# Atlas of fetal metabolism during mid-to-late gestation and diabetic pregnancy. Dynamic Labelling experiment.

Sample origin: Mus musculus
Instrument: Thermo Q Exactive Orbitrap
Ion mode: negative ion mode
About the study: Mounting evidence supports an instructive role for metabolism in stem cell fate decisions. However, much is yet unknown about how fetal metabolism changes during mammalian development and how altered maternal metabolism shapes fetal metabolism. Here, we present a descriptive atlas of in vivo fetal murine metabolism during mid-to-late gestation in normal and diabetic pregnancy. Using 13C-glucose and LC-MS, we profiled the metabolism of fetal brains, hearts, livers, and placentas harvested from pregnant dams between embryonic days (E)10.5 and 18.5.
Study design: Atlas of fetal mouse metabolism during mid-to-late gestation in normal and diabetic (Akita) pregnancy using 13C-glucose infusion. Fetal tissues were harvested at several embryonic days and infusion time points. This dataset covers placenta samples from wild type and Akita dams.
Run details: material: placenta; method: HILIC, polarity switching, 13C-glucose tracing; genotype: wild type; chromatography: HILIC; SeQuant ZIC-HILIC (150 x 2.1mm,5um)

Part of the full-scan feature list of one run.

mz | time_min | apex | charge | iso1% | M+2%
310.113 | 6.89 | 6.9e4 | - | - | -
292.037 | 6.89 | 6.4e4 | - | - | -
186.994 | 6.89 | 6.4e4 | - | - | -
416.762 | 6.89 | 6.3e4 | - | - | -
215.032 | 6.89 | 5.5e4 | - | - | -
294.095 | 6.89 | 4.8e4 | - | - | -
116.962 | 6.89 | 4.6e4 | - | - | -
359.791 | 6.89 | 4.3e4 | - | - | -
179.928 | 6.89 | 4.3e4 | - | - | -
256.869 | 6.89 | 4.0e4 | - | - | -
300.859 | 6.89 | 3.6e4 | - | - | -
320.822 | 6.89 | 3.3e4 | - | - | -
134.969 | 6.89 | 3.1e4 | - | - | -
650.596 | 6.89 | 3.1e4 | - | - | -
141.091 | 6.89 | 2.5e4 | - | - | -
278.851 | 6.94 | 1.6e5 | - | - | -
298.860 | 6.94 | 1.6e5 | - | - | -
357.793 | 6.94 | 1.5e5 | - | - | -
512.683 | 6.94 | 1.3e5 | - | - | -
338.814 | 6.94 | 1.3e5 | - | - | -
360.796 | 6.94 | 1.3e5 | - | - | -
432.736 | 6.94 | 1.2e5 | - | - | -
303.825 | 6.94 | 1.2e5 | - | - | -
474.728 | 6.94 | 8.2e4 | - | - | -
341.819 | 6.94 | 7.7e4 | - | - | -
203.907 | 6.94 | 6.4e4 | - | - | -
514.682 | 6.94 | 6.2e4 | - | - | -
92.033 | 6.94 | 5.0e4 | - | - | -
296.823 | 6.94 | 4.9e4 | - | - | -
401.783 | 6.94 | 4.7e4 | - | - | -
439.738 | 6.94 | 4.5e4 | - | - | -
476.726 | 6.94 | 3.9e4 | - | - | -
378.768 | 6.94 | 3.5e4 | - | - | -
74.966 | 6.99 | 1.2e5 | - | - | -
143.034 | 6.99 | 7.9e4 | - | - | -
219.881 | 6.99 | 6.9e4 | - | - | -
368.025 | 7.04 | 1.4e5 | - | - | -
412.030 | 7.04 | 1.4e5 | - | - | -
379.877 | 7.04 | 1.1e5 | - | - | -
471.103 | 7.04 | 1.1e5 | - | - | -
